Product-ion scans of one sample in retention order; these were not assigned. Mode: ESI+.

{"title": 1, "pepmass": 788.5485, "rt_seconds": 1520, "mass_to_charge": [184.0043, 506.2921, 722.4893, 735.4976, 735.9973, 736.4998, 737.0048, 788.5488], "int": [11, 2, 2, 12, 12, 4, 2, 100]}

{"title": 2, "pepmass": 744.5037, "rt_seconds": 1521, "mass_to_charge": [713.4827, 742.5051, 744.4995], "int": [4, 9, 100]}

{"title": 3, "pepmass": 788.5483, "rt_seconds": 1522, "mass_to_charge": [130.0499, 162.0228, 184.0046, 506.2930, 722.4878, 735.4969, 735.9992, 757.5104, 788.5488], "int": [2, 2, 14, 2, 2, 4, 2, 2, 100]}

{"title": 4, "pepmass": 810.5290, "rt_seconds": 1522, "mass_to_charge": [327.2271, 810.5296], "int": [11, 100]}

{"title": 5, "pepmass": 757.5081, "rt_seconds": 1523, "mass_to_charge": [307.2636, 722.4834, 722.9897, 757.5087], "int": [3, 2, 2, 100]}

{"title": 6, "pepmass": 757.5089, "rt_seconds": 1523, "mass_to_charge": [307.2636, 309.2802, 757.5081], "int": [1, 1, 100]}

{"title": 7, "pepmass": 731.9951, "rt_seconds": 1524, "mass_to_charge": [307.2644, 309.2795, 729.5122, 730.0176, 730.4871, 731.9951], "int": [4, 5, 3, 2, 2, 100]}

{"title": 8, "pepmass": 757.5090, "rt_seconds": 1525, "mass_to_charge": [307.2631, 309.2804, 755.5338, 757.5089], "int": [1, 3, 1, 100]}

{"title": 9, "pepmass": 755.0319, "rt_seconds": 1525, "mass_to_charge": [95.0858, 307.2641, 309.2794, 310.2831, 755.0271], "int": [20, 83, 100, 27, 21]}

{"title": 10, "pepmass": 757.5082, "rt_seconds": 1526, "mass_to_charge": [307.2650, 309.2802, 757.5089], "int": [2, 3, 100]}

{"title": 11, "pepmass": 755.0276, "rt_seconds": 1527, "mass_to_charge": [307.2632, 309.2793, 753.5039], "int": [58, 100, 63]}

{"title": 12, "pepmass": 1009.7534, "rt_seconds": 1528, "mass_to_charge": [1009.7530], "int": [100]}

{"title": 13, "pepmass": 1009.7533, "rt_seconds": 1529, "mass_to_charge": [1009.7542], "int": [100]}

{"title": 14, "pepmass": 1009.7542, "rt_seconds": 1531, "mass_to_charge": [1009.7554], "int": [100]}

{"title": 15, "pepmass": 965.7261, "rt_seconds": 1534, "mass_to_charge": [965.7261], "int": [100]}

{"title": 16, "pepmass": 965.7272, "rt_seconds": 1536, "mass_to_charge": [965.7274], "int": [100]}

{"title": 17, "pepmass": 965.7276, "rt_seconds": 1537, "mass_to_charge": [683.4733, 965.7276], "int": [1, 100]}

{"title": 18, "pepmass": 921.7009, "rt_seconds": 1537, "mass_to_charge": [921.7007], "int": [100]}

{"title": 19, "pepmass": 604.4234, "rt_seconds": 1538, "mass_to_charge": [604.4239], "int": [100]}

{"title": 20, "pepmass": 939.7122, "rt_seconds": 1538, "mass_to_charge": [939.7109], "int": [100]}

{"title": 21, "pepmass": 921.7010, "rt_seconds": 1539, "mass_to_charge": [639.4463, 921.7012], "int": [1, 100]}

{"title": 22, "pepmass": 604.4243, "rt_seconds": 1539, "mass_to_charge": [604.4241], "int": [100]}

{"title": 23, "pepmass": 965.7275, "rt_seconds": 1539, "mass_to_charge": [683.4684, 755.4960, 965.7280], "int": [1, 1, 100]}

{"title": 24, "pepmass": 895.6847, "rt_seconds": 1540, "mass_to_charge": [895.6855], "int": [100]}

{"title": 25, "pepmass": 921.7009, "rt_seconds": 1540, "mass_to_charge": [921.7014], "int": [100]}

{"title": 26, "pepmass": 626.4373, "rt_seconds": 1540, "mass_to_charge": [309.2800, 626.4370], "int": [1, 100]}

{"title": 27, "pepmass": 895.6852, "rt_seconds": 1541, "mass_to_charge": [895.6844], "int": [100]}

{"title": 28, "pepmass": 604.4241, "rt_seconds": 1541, "mass_to_charge": [604.4226], "int": [100]}

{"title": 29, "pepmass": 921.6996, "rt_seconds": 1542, "mass_to_charge": [639.4429, 711.4648, 921.7002], "int": [1, 1, 100]}

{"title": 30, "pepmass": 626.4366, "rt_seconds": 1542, "mass_to_charge": [626.4371], "int": [100]}

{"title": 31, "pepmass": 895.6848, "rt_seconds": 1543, "mass_to_charge": [895.6848], "int": [100]}

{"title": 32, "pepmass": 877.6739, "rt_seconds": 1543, "mass_to_charge": [877.6740], "int": [100]}

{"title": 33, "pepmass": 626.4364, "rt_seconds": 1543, "mass_to_charge": [626.4368], "int": [100]}

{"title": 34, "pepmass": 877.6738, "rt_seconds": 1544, "mass_to_charge": [626.4371, 877.6750], "int": [1, 100]}

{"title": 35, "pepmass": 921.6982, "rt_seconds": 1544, "mass_to_charge": [921.7009], "int": [100]}

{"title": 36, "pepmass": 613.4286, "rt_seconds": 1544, "mass_to_charge": [309.2798, 613.4291], "int": [3, 100]}

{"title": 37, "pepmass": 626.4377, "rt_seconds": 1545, "mass_to_charge": [626.4372], "int": [100]}

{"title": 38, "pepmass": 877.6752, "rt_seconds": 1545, "mass_to_charge": [626.4333, 626.9360, 877.6752], "int": [1, 1, 100]}

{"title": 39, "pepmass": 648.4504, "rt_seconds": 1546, "mass_to_charge": [309.2788, 613.4282, 613.9310, 614.4341, 648.4506], "int": [1, 2, 2, 1, 100]}

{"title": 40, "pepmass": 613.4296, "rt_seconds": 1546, "mass_to_charge": [309.2804, 613.4292], "int": [3, 100]}

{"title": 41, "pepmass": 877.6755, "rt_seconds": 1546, "mass_to_charge": [877.6747], "int": [100]}

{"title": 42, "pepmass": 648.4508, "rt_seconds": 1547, "mass_to_charge": [309.2806, 613.4285, 613.9312, 648.4501], "int": [1, 2, 1, 100]}

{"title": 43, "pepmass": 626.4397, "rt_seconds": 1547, "mass_to_charge": [626.4374, 626.9390], "int": [100, 74]}

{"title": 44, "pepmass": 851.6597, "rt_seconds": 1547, "mass_to_charge": [226.9530, 265.9631, 648.4515, 648.9523, 649.4526, 851.6595], "int": [2, 1, 4, 1, 1, 100]}

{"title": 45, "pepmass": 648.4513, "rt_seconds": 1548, "mass_to_charge": [309.2806, 648.4517], "int": [1, 100]}

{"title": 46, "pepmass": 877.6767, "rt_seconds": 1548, "mass_to_charge": [877.6765], "int": [100]}

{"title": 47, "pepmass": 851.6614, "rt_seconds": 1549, "mass_to_charge": [226.9528, 648.4529, 648.9539, 649.4531, 851.6609], "int": [4, 7, 5, 2, 100]}

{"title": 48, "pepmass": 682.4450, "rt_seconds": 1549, "mass_to_charge": [613.4285, 613.9321, 648.4513, 648.9529, 649.4542, 649.9557, 650.4575], "int": [3, 3, 100, 77, 34, 9, 3]}

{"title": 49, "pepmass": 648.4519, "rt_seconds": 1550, "mass_to_charge": [309.2802, 648.4509], "int": [1, 100]}

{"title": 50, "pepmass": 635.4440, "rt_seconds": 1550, "mass_to_charge": [283.2643, 309.2794, 633.4473, 635.4427], "int": [1, 3, 1, 100]}

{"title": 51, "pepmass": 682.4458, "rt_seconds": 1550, "mass_to_charge": [648.4509, 648.9526, 649.4547, 649.9566], "int": [100, 77, 33, 10]}

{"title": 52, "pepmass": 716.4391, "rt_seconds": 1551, "mass_to_charge": [648.4512, 648.9525, 649.4547, 649.9548, 650.4572], "int": [100, 74, 30, 10, 2]}

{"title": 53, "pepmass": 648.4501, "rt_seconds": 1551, "mass_to_charge": [309.2802, 648.4504], "int": [1, 100]}

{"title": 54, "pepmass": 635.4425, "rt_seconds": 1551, "mass_to_charge": [283.2635, 309.2796, 310.2844, 633.4465, 635.4431], "int": [1, 2, 1, 1, 100]}

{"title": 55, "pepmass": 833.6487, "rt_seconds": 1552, "mass_to_charge": [648.4514, 831.6157, 833.6483], "int": [3, 1, 100]}

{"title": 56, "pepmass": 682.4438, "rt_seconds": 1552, "mass_to_charge": [648.4512, 648.9530, 649.4547, 649.9559, 650.4557], "int": [100, 73, 31, 10, 2]}

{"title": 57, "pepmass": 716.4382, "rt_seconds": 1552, "mass_to_charge": [648.4515, 648.9532, 649.4550, 649.9565, 650.4558], "int": [100, 78, 33, 8, 3]}

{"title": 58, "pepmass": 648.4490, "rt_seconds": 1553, "mass_to_charge": [309.2807, 648.4514], "int": [2, 100]}

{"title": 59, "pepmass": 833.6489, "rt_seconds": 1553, "mass_to_charge": [648.4518, 648.9518, 801.5377, 831.6168, 833.6486], "int": [1, 1, 1, 1, 100]}

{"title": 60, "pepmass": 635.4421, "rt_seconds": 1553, "mass_to_charge": [283.2636, 309.2802, 633.4480, 635.4429], "int": [1, 2, 2, 100]}

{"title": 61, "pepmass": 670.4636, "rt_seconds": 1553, "mass_to_charge": [309.2798, 635.4427, 635.9446, 636.4465, 636.9481, 670.4644], "int": [2, 8, 6, 3, 1, 100]}

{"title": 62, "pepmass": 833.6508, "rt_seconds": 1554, "mass_to_charge": [648.4523, 801.5348, 802.0391, 833.6498], "int": [1, 1, 1, 100]}

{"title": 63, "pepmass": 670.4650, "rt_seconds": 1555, "mass_to_charge": [309.2802, 310.2836, 635.4446, 635.9460, 636.4471, 670.4650], "int": [2, 1, 3, 2, 1, 100]}

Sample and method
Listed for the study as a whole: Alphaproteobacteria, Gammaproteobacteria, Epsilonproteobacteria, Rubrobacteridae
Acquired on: maXis
Method: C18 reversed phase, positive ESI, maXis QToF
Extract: acetone extract of biomass
Material: bacterial cells
Project: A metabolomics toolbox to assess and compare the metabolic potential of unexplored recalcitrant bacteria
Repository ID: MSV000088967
